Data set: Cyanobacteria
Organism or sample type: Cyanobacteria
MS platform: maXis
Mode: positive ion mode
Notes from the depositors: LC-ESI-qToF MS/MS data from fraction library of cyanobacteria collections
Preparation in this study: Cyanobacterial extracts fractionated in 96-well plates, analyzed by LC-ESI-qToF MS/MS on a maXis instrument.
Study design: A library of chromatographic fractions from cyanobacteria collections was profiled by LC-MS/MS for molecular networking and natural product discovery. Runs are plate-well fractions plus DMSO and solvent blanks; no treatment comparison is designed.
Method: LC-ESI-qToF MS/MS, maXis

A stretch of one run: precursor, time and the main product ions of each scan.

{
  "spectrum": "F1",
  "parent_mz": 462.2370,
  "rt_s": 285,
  "peakList": {"459.2571": 1, "462.2375": 100}
}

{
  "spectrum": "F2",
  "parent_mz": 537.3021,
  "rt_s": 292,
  "peakList": {"192.0627": 5, "238.0524": 5, "321.1499": 4, "325.2002": 4, "337.8510": 4, "374.8470": 4, "376.2587": 4, "384.1446": 4, "399.1790": 4, "401.1618": 5, "417.9168": 5, "421.2722": 5, "443.1557": 4, "463.2384": 4, "509.2429": 4, "534.4007": 5, "535.7142": 4, "537.3020": 100}
}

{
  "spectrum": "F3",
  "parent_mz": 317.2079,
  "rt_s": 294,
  "peakList": {"50.9519": 1, "110.9797": 1, "128.0631": 1, "133.1035": 1, "155.0074": 2, "181.1555": 1, "187.1089": 2, "195.1782": 1, "207.1289": 1, "277.1389": 5, "279.1086": 1, "286.1418": 1, "293.8355": 1, "299.1980": 24, "300.2011": 5, "301.2129": 2, "315.1972": 1, "317.2082": 100}
}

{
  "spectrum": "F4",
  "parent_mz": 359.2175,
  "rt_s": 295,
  "peakList": {"121.0619": 6, "147.0293": 6, "155.0840": 6, "159.0049": 7, "205.0514": 7, "211.1468": 7, "225.1348": 7, "271.1356": 6, "279.1959": 7, "293.1259": 7, "321.3062": 8, "338.8974": 6, "339.1558": 7, "347.0136": 6, "357.1699": 8, "357.2048": 8, "357.2695": 6, "359.2210": 100}
}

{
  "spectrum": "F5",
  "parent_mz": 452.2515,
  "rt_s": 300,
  "peakList": {"111.0780": 7, "111.1137": 8, "128.0279": 13, "153.0359": 8, "172.0534": 10, "182.0364": 12, "200.0462": 26, "250.0749": 8, "289.1421": 8, "301.9037": 7, "323.1889": 7, "323.2211": 7, "358.4327": 7, "362.8816": 7, "377.2234": 10, "424.2213": 10, "449.2524": 8, "452.2530": 100}
}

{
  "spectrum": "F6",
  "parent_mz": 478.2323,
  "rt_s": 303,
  "peakList": {"447.2431": 1, "478.2348": 100}
}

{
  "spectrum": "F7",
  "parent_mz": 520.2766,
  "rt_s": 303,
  "peakList": {"95.0798": 10, "224.9139": 11, "233.1822": 9, "250.0248": 8, "349.8670": 9, "359.9684": 9, "363.0715": 9, "370.0181": 9, "370.1789": 10, "389.2402": 9, "421.3205": 12, "421.5125": 11, "422.2156": 14, "445.1935": 10, "454.8284": 10, "502.2072": 17, "518.1707": 11, "520.2775": 100}
}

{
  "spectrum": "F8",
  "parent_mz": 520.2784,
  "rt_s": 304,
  "peakList": {"93.0720": 8, "131.0806": 9, "149.0634": 8, "269.1530": 8, "318.1563": 7, "323.2318": 7, "352.8701": 9, "355.1169": 8, "357.3107": 7, "359.1339": 7, "373.9525": 8, "405.3453": 9, "465.8539": 9, "469.1978": 8, "486.2048": 11, "507.5316": 10, "517.7295": 9, "520.2800": 100}
}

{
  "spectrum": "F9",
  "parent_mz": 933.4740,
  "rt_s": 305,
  "peakList": {"107.9641": 1, "320.2366": 2, "413.8851": 1, "414.2537": 2, "464.3044": 2, "478.2312": 100, "479.2340": 42, "479.3355": 3, "480.2275": 29, "481.2310": 13, "482.2296": 5, "482.4384": 1, "674.7333": 2, "710.6021": 2, "841.5167": 2, "856.8284": 1, "864.3137": 1, "929.4895": 1}
}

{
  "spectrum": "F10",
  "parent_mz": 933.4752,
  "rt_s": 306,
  "peakList": {"477.9909": 1, "478.2330": 100, "479.2354": 31, "480.2289": 28, "481.2354": 8, "482.2336": 2}
}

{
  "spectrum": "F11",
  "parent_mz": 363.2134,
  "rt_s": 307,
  "peakList": {"121.0642": 8, "124.0387": 7, "142.0809": 8, "176.1145": 9, "213.0776": 9, "219.1488": 8, "226.9545": 8, "232.0956": 8, "281.0838": 7, "283.1331": 7, "302.9982": 8, "310.9313": 7, "315.1571": 8, "323.1430": 8, "323.1895": 10, "335.9255": 10, "347.2180": 9, "363.2127": 100}
}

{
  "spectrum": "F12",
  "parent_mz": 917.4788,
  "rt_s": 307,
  "peakList": {"167.0709": 3, "218.0544": 5, "424.2552": 3, "426.2206": 5, "456.2530": 6, "458.2453": 8, "459.2563": 3, "462.2363": 85, "463.2373": 34, "464.2368": 35, "465.2346": 12, "466.2384": 5, "478.2326": 100, "479.2351": 21, "480.2328": 34, "481.2353": 8, "675.3707": 4, "773.3160": 3}
}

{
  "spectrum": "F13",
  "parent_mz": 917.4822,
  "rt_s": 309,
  "peakList": {"220.0515": 3, "256.1141": 2, "424.2273": 2, "426.2278": 2, "428.2331": 2, "456.2502": 6, "457.2559": 3, "458.2516": 6, "462.2381": 100, "462.7725": 2, "463.2419": 30, "464.2348": 26, "465.2362": 5, "466.2428": 2, "478.2339": 70, "479.2340": 24, "480.2297": 30, "481.2358": 8}
}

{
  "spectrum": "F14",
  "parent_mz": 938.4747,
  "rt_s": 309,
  "peakList": {"196.1416": 2, "354.2519": 2, "357.9552": 2, "365.1914": 2, "384.2186": 1, "392.0452": 2, "403.1733": 2, "462.2578": 2, "478.2328": 100, "479.2349": 51, "480.2306": 85, "481.2321": 31, "481.3079": 2, "482.2387": 5, "483.2277": 3, "497.2145": 2, "854.2573": 2, "874.9865": 2}
}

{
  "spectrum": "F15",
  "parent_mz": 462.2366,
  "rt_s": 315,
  "peakList": {"140.9656": 7, "219.0950": 8, "220.0542": 6, "228.2665": 6, "242.9785": 6, "244.9681": 7, "251.1624": 6, "300.9125": 7, "302.1290": 6, "303.2509": 6, "330.0669": 7, "333.7328": 7, "358.8893": 6, "363.1172": 6, "401.8312": 6, "437.8290": 6, "452.7214": 7, "462.2385": 100}
}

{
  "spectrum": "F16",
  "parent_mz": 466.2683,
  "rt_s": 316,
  "peakList": {"189.1633": 2, "207.1803": 3, "242.0826": 3, "265.0742": 3, "313.2658": 3, "322.7386": 3, "325.0920": 3, "339.1907": 2, "365.1414": 2, "424.1934": 2, "429.3041": 3, "434.6736": 2, "444.1066": 3, "449.1963": 3, "463.2401": 9, "464.0433": 3, "464.2345": 17, "466.2684": 100}
}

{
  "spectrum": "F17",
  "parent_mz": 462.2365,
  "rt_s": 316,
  "peakList": {"148.0811": 6, "149.1244": 8, "165.0292": 7, "184.0306": 7, "221.7907": 7, "224.2041": 7, "228.0500": 6, "305.0280": 7, "327.0112": 8, "353.3604": 6, "394.1880": 6, "398.8166": 7, "406.1877": 7, "414.8741": 7, "416.8955": 8, "417.2979": 8, "427.2261": 9, "462.2397": 100}
}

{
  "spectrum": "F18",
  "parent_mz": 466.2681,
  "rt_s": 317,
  "peakList": {"135.0989": 1, "176.0669": 1, "207.1345": 1, "263.1723": 1, "271.0801": 1, "292.9591": 1, "325.2141": 1, "357.9661": 1, "362.3969": 1, "374.1763": 1, "375.1818": 1, "401.2689": 1, "437.1837": 1, "448.2557": 1, "452.2472": 1, "463.2445": 2, "464.2361": 10, "466.2696": 100}
}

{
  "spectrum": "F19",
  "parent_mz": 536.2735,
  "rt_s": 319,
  "peakList": {"160.0935": 3, "205.0457": 3, "216.0775": 3, "248.1464": 3, "254.0980": 3, "279.0650": 3, "405.4099": 3, "432.0591": 3, "442.5224": 5, "458.8443": 4, "460.5384": 4, "466.2670": 4, "497.5733": 3, "522.3050": 3, "533.2881": 3, "534.2725": 6, "534.3550": 5, "536.2742": 100}
}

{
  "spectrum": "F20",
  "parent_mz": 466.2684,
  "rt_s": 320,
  "peakList": {"463.2368": 1, "464.2374": 3, "466.2700": 100}
}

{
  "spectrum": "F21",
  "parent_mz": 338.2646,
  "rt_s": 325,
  "peakList": {"96.0915": 7, "184.0273": 7, "190.1004": 8, "190.1360": 10, "202.0921": 7, "225.0778": 7, "235.9955": 7, "247.0811": 7, "258.2806": 7, "271.9060": 9, "277.1726": 10, "291.1926": 7, "323.1949": 23, "326.7000": 12, "329.1990": 12, "330.7211": 8, "336.2525": 7, "338.2646": 100}
}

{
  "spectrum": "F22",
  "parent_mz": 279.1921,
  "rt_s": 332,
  "peakList": {"93.0720": 3, "95.0860": 4, "123.1178": 6, "156.0346": 3, "161.0467": 3, "173.1331": 6, "178.9517": 3, "181.1165": 3, "209.1535": 6, "210.1582": 3, "219.1748": 3, "223.1713": 3, "236.9444": 4, "238.0762": 3, "251.1272": 3, "263.0233": 3, "263.0911": 3, "279.1923": 100}
}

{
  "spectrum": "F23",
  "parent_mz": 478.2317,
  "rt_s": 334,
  "peakList": {"128.0607": 1, "167.0656": 2, "179.1064": 2, "223.1444": 1, "253.0933": 2, "269.0913": 1, "297.1573": 1, "301.1710": 1, "351.1825": 2, "432.2246": 2, "432.8621": 1, "441.2994": 2, "457.3448": 1, "462.2657": 1, "462.6809": 1, "475.3506": 2, "476.2174": 5, "478.2330": 100}
}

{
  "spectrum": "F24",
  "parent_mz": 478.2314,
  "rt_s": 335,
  "peakList": {"129.0694": 3, "145.1072": 4, "168.0624": 3, "186.0607": 3, "208.2069": 3, "246.0780": 3, "246.9436": 3, "260.2033": 3, "299.1916": 3, "312.1566": 3, "314.6972": 3, "400.2323": 3, "425.1033": 3, "459.1038": 3, "462.3293": 3, "476.2162": 4, "476.3165": 4, "478.2318": 100}
}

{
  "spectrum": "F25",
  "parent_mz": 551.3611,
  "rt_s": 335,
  "peakList": {"117.0529": 8, "217.1581": 8, "255.1648": 8, "263.1301": 27, "270.1400": 13, "281.1409": 67, "283.1659": 8, "285.1286": 9, "295.1586": 32, "296.1600": 24, "299.1502": 19, "303.1465": 9, "313.1693": 63, "314.1728": 22, "331.1771": 34, "519.3296": 9, "548.3441": 8, "551.3633": 100}
}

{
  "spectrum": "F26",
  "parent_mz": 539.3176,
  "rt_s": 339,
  "peakList": {"163.0356": 5, "240.0922": 7, "259.0713": 5, "266.1281": 5, "280.1942": 4, "320.1512": 5, "342.9950": 5, "378.7172": 4, "393.8434": 7, "412.6754": 6, "427.2278": 5, "464.3474": 5, "498.4835": 6, "507.4735": 5, "536.2780": 16, "537.2329": 5, "537.3404": 23, "539.3194": 100}
}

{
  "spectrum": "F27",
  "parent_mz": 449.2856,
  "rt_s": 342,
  "peakList": {"135.1106": 4, "141.1714": 4, "142.9435": 4, "163.1453": 4, "215.1747": 4, "223.2279": 5, "235.1378": 5, "246.0505": 5, "250.1007": 4, "319.1306": 4, "336.1628": 4, "337.1707": 4, "378.2146": 4, "406.3768": 4, "429.7790": 5, "447.2411": 6, "447.3763": 4, "449.2864": 100}
}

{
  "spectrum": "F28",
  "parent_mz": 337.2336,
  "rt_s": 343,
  "peakList": {"111.1098": 8, "138.1373": 11, "167.1018": 11, "207.2121": 7, "215.8116": 9, "219.1135": 10, "226.8976": 10, "243.0562": 11, "249.1353": 10, "258.2715": 10, "263.2371": 9, "281.1373": 12, "313.1642": 6, "329.1241": 9, "335.1831": 13, "337.2338": 100}
}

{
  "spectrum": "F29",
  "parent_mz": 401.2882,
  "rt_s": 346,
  "peakList": {"97.0297": 10, "109.1027": 10, "127.0369": 7, "137.1351": 7, "145.0502": 19, "149.0074": 7, "165.1590": 7, "221.2238": 12, "226.1602": 8, "239.2357": 100, "240.2387": 28, "323.2570": 7, "332.1491": 8, "374.9054": 7, "376.1536": 8, "379.0117": 8, "383.2765": 38, "384.2892": 9}
}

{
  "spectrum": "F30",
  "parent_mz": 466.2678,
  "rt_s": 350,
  "peakList": {"109.0963": 6, "153.0975": 7, "187.1020": 7, "213.0743": 6, "257.9864": 7, "294.1420": 8, "313.2760": 9, "345.1547": 6, "358.2783": 7, "368.3046": 6, "387.6938": 7, "410.1965": 7, "417.7285": 6, "420.1913": 7, "435.5242": 6, "464.2416": 7, "464.2892": 7, "466.2702": 100}
}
